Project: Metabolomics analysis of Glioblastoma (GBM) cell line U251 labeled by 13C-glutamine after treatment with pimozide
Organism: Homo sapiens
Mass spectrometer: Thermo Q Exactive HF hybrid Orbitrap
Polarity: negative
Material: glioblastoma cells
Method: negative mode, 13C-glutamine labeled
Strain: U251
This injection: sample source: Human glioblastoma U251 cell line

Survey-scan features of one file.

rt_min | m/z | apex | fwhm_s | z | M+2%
1.04 | 226.816 | 1.5e6 | 1 | - | -
1.04 | 268.800 | 1.7e7 | 1 | - | -
1.04 | 270.797 | 1.1e7 | 1 | - | -
1.04 | 210.842 | 7.0e6 | 1 | - | -
1.04 | 108.902 | 6.5e6 | 3 | - | -
1.04 | 284.775 | 5.6e6 | 1 | - | -
1.04 | 110.899 | 4.5e6 | 3 | - | -
1.04 | 272.794 | 3.6e6 | 1 | - | -
1.04 | 212.839 | 3.5e6 | 1 | - | -
1.04 | 282.777 | 3.2e6 | 1 | - | -
1.04 | 344.730 | 1.5e6 | 1 | - | -
1.04 | 288.769 | 1.3e6 | 1 | - | -
1.05 | 160.842 | 2.4e8 | 3 | - | -
1.05 | 162.839 | 2.2e8 | 3 | - | -
1.05 | 164.836 | 7.0e7 | 3 | - | -
1.05 | 158.847 | 1.4e7 | 3 | - | -
1.05 | 166.833 | 7.7e6 | 3 | - | -
1.05 | 161.843 | 5.5e6 | 3 | - | -
1.05 | 286.772 | 3.7e6 | 1 | - | -
1.05 | 270.845 | 2.5e6 | 2 | - | -
1.05 | 436.852 | 2.0e6 | 1 | - | -
1.05 | 165.836 | 1.8e6 | 3 | - | -
1.05 | 322.932 | 1.7e6 | 2 | - | -
1.05 | 494.810 | 1.5e6 | 1 | - | -
1.05 | 438.849 | 1.3e6 | 1 | - | -
1.05 | 203.020 | 1.6e7 | 2 | 1 | 32
1.05 | 260.979 | 1.1e7 | 2 | 1 | 65
1.05 | 318.937 | 5.2e6 | 2 | 1 | 103
1.05 | 163.839 | 4.8e6 | 12 | - | -
1.05 | 173.105 | 3.8e6 | 1 | 1 | -
1.05 | 176.010 | 3.2e6 | 3 | - | -
1.05 | 272.842 | 2.3e6 | 2 | - | -
1.05 | 330.801 | 2.2e6 | 2 | - | -
1.05 | 328.804 | 1.7e6 | 2 | - | -
1.05 | 276.953 | 1.5e6 | 2 | - | -
1.05 | 145.062 | 1.6e8 | 2 | 1 | 1
1.05 | 181.039 | 9.1e6 | 2 | 1 | 33
1.05 | 61.988 | 9.0e6 | 7 | - | -
1.05 | 181.966 | 2.9e6 | 2 | - | -
1.05 | 127.051 | 7.2e6 | 2 | 1 | -
1.05 | 265.020 | 2.0e6 | 2 | - | -
1.06 | 212.887 | 4.7e6 | 12 | - | -
1.06 | 132.030 | 2.8e6 | 3 | - | -
1.07 | 299.919 | 1.5e6 | 4 | - | -
1.07 | 134.943 | 5.0e6 | 12 | - | -
1.07 | 80.975 | 3.1e6 | 8 | - | -
1.07 | 118.051 | 2.6e7 | 3 | - | -
1.07 | 132.946 | 1.5e7 | 12 | - | -
1.07 | 219.978 | 3.2e6 | 4 | - | -
1.07 | 261.963 | 3.0e6 | 5 | - | -
1.07 | 82.972 | 1.6e6 | 4 | - | -
1.07 | 225.986 | 2.3e7 | 5 | 1 | -
1.07 | 245.043 | 8.5e6 | 4 | - | -
1.07 | 285.942 | 3.8e6 | 5 | - | -
1.07 | 341.903 | 1.4e6 | 4 | - | -
1.07 | 343.901 | 1.3e6 | 4 | - | -
1.08 | 215.033 | 8.4e7 | 4 | 1 | 32
1.08 | 283.945 | 5.6e6 | 5 | - | -
1.08 | 263.960 | 2.2e6 | 4 | - | -
1.08 | 292.072 | 6.5e6 | 3 | - | -
1.08 | 241.960 | 3.7e6 | 4 | - | -
1.08 | 294.069 | 2.5e6 | 3 | - | -
1.08 | 242.080 | 2.4e6 | 3 | - | -
1.08 | 403.149 | 1.4e6 | 3 | - | -
1.08 | 102.056 | 3.6e7 | 4 | - | -
1.09 | 217.048 | 9.6e6 | 3 | 1 | 32
1.09 | 227.983 | 7.4e6 | 5 | - | -
1.09 | 345.945 | 2.9e6 | 5 | - | -
1.09 | 275.053 | 1.5e6 | 4 | - | -
1.09 | 297.107 | 1.5e6 | 3 | - | -
1.09 | 146.046 | 5.0e8 | 4 | - | -
1.09 | 204.004 | 6.2e7 | 5 | - | -
1.09 | 206.001 | 2.0e7 | 5 | - | -
1.09 | 195.051 | 1.3e7 | 4 | 1 | -
1.09 | 168.028 | 5.8e6 | 5 | 1 | -
1.09 | 275.125 | 4.3e6 | 3 | 1 | -
1.09 | 165.040 | 4.1e6 | 3 | - | -
1.09 | 148.050 | 3.8e6 | 4 | - | -
1.09 | 152.996 | 3.6e6 | 4 | - | -
1.09 | 323.963 | 1.8e6 | 4 | - | -
1.09 | 281.978 | 1.5e6 | 4 | - | -
1.10 | 128.035 | 4.2e7 | 4 | 1 | -
1.10 | 147.049 | 2.8e7 | 4 | - | -
1.10 | 337.063 | 6.5e6 | 3 | 1 | -
1.10 | 359.045 | 2.9e6 | 3 | 1 | -
1.10 | 266.004 | 1.9e7 | 5 | - | -
1.10 | 315.080 | 1.1e7 | 3 | 1 | -
1.10 | 244.023 | 6.6e6 | 4 | - | -
1.10 | 287.986 | 5.1e6 | 4 | - | -
1.10 | 205.008 | 3.2e6 | 5 | - | -
1.10 | 379.063 | 2.8e6 | 4 | 1 | -
1.10 | 189.052 | 2.6e6 | 3 | - | -
1.10 | 385.963 | 2.0e6 | 5 | - | -
1.10 | 435.039 | 1.9e6 | 2 | - | -
1.10 | 363.981 | 1.6e6 | 5 | - | -
1.10 | 235.942 | 1.6e6 | 4 | - | -
1.10 | 457.021 | 1.5e6 | 3 | - | -
1.10 | 103.059 | 1.5e6 | 4 | - | -
1.10 | 191.020 | 1.4e6 | 4 | - | -
1.12 | 135.030 | 2.0e7 | 4 | 1 | -
1.13 | 82.972 | 1.4e6 | 5 | - | -
1.15 | 256.059 | 2.5e6 | 3 | 1 | 35
1.15 | 329.987 | 2.5e6 | 6 | - | -
1.15 | 136.918 | 1.8e6 | 11 | - | -
1.15 | 274.887 | 1.8e6 | 11 | - | -
1.16 | 210.028 | 1.1e7 | 8 | - | -
1.16 | 267.987 | 1.8e6 | 7 | - | -
1.17 | 166.975 | 8.6e6 | 9 | - | -
1.17 | 78.959 | 7.8e6 | 11 | - | -
1.17 | 154.928 | 1.7e7 | 13 | - | -
1.17 | 216.928 | 3.1e6 | 11 | - | -
1.17 | 176.936 | 2.1e6 | 11 | - | -
1.18 | 201.802 | 1.3e7 | 7 | - | -
1.18 | 96.970 | 4.6e7 | 13 | - | -
1.18 | 156.925 | 5.4e6 | 12 | - | -
1.18 | 198.808 | 2.8e6 | 7 | - | -
1.19 | 377.085 | 1.5e6 | 7 | - | -
1.19 | 587.029 | 1.5e6 | 4 | - | -
1.20 | 194.946 | 2.1e6 | 12 | - | -
1.20 | 565.047 | 7.7e6 | 4 | 1 | 5
1.20 | 308.098 | 3.9e6 | 5 | 1 | -
1.21 | 197.808 | 1.3e8 | 7 | - | -
1.21 | 195.811 | 1.0e8 | 7 | - | -
1.21 | 199.805 | 5.9e7 | 7 | - | -
1.21 | 168.991 | 9.2e6 | 6 | 1 | -
1.21 | 193.816 | 6.2e6 | 7 | - | -
1.21 | 196.811 | 2.2e6 | 7 | - | -
1.22 | 102.957 | 4.0e6 | 8 | - | -
1.22 | 104.954 | 1.4e6 | 8 | - | -
1.24 | 127.051 | 3.5e6 | 2 | - | -
1.24 | 261.072 | 1.9e6 | 3 | - | -
1.24 | 205.840 | 1.6e6 | 3 | - | -
1.24 | 207.836 | 1.4e6 | 3 | - | -
1.26 | 105.019 | 1.4e6 | 3 | - | -
1.26 | 130.062 | 2.7e7 | 2 | - | -
1.26 | 166.039 | 1.2e7 | 2 | 1 | 34
1.26 | 256.059 | 5.0e6 | 3 | 1 | 30
1.26 | 297.108 | 4.5e6 | 2 | 1 | 35
1.26 | 355.067 | 3.2e6 | 2 | 1 | 64
1.26 | 188.021 | 4.8e6 | 2 | 1 | 30
1.26 | 359.108 | 1.4e6 | 2 | 1 | -
1.27 | 88.040 | 1.9e7 | 2 | 1 | -
1.27 | 198.049 | 2.1e6 | 2 | - | -
1.27 | 114.056 | 4.5e6 | 3 | 1 | -
1.28 | 287.052 | 3.7e6 | 3 | 1 | -
1.28 | 176.056 | 1.4e7 | 4 | 1 | -
1.28 | 203.067 | 6.2e6 | 3 | 1 | -
1.28 | 158.046 | 2.8e6 | 4 | 1 | -
1.30 | 160.062 | 3.2e7 | 3 | 1 | 1
1.31 | 606.073 | 1.0e8 | 2 | 1 | 5
1.31 | 628.056 | 9.5e6 | 3 | 1 | 5
1.32 | 289.069 | 1.7e6 | 2 | 1 | 30
1.33 | 274.104 | 2.9e6 | 2 | 1 | -
1.33 | 197.808 | 1.6e7 | 1 | 1 | 48
1.33 | 195.811 | 1.3e7 | 1 | 1 | -
1.33 | 201.802 | 1.6e6 | 1 | - | -
1.34 | 153.982 | 5.4e6 | 2 | 1 | 5
1.34 | 155.046 | 1.5e6 | 1 | 1 | -
1.35 | 505.988 | 1.9e7 | 3 | 1 | 4
1.35 | 527.969 | 3.3e6 | 3 | 1 | 3
1.35 | 263.097 | 2.1e6 | 2 | 1 | 4
1.35 | 236.023 | 2.1e6 | 3 | - | -
1.35 | 162.041 | 1.9e6 | 2 | 1 | -
1.36 | 304.067 | 1.5e6 | 2 | 1 | -
1.36 | 184.986 | 7.4e6 | 8 | 1 | 2
1.37 | 191.020 | 9.2e6 | 5 | 1 | -
1.37 | 579.026 | 2.5e6 | 3 | - | -
1.37 | 338.988 | 1.8e6 | 8 | 1 | -
1.37 | 96.960 | 1.6e6 | 20 | - | -
1.42 | 166.018 | 3.3e6 | 4 | - | -
1.43 | 140.996 | 2.7e6 | 5 | 1 | 38
1.43 | 87.009 | 1.2e8 | 5 | 1 | -
1.43 | 105.019 | 6.1e6 | 5 | - | -
1.43 | 144.967 | 5.1e6 | 6 | - | -
1.43 | 154.996 | 3.3e6 | 6 | 1 | -
1.43 | 146.964 | 1.6e6 | 6 | - | -
1.44 | 197.007 | 4.9e6 | 4 | 1 | 2
1.44 | 206.967 | 2.7e6 | 6 | 1 | -
1.48 | 132.030 | 2.9e6 | 3 | - | -
1.49 | 175.036 | 5.2e6 | 3 | 1 | -
1.50 | 243.012 | 1.9e6 | 2 | 1 | -
1.50 | 190.973 | 2.6e6 | 4 | 1 | 29
1.50 | 252.973 | 1.7e6 | 4 | 1 | -
1.52 | 89.024 | 2.5e6 | 4 | - | -
1.52 | 230.991 | 1.5e6 | 3 | - | -
1.52 | 133.014 | 5.2e8 | 4 | 1 | 1
1.52 | 115.004 | 2.8e7 | 4 | 1 | 1
1.52 | 71.014 | 2.4e6 | 4 | 1 | -
1.52 | 304.991 | 1.4e6 | 3 | 1 | -
1.53 | 289.017 | 1.9e7 | 3 | 1 | 2
1.53 | 275.021 | 7.2e6 | 3 | 1 | 3
1.53 | 274.025 | 1.7e6 | 4 | - | -
1.53 | 445.021 | 1.3e6 | 3 | - | -
1.54 | 201.001 | 2.2e6 | 4 | 1 | -
1.56 | 191.020 | 3.1e7 | 3 | 1 | 1
1.56 | 322.044 | 4.4e6 | 3 | 1 | 2
1.56 | 173.009 | 1.5e6 | 3 | 1 | -
1.56 | 438.054 | 2.0e6 | 2 | 1 | -
1.57 | 304.034 | 2.5e7 | 2 | 1 | 2
1.57 | 402.010 | 1.5e6 | 2 | 1 | -
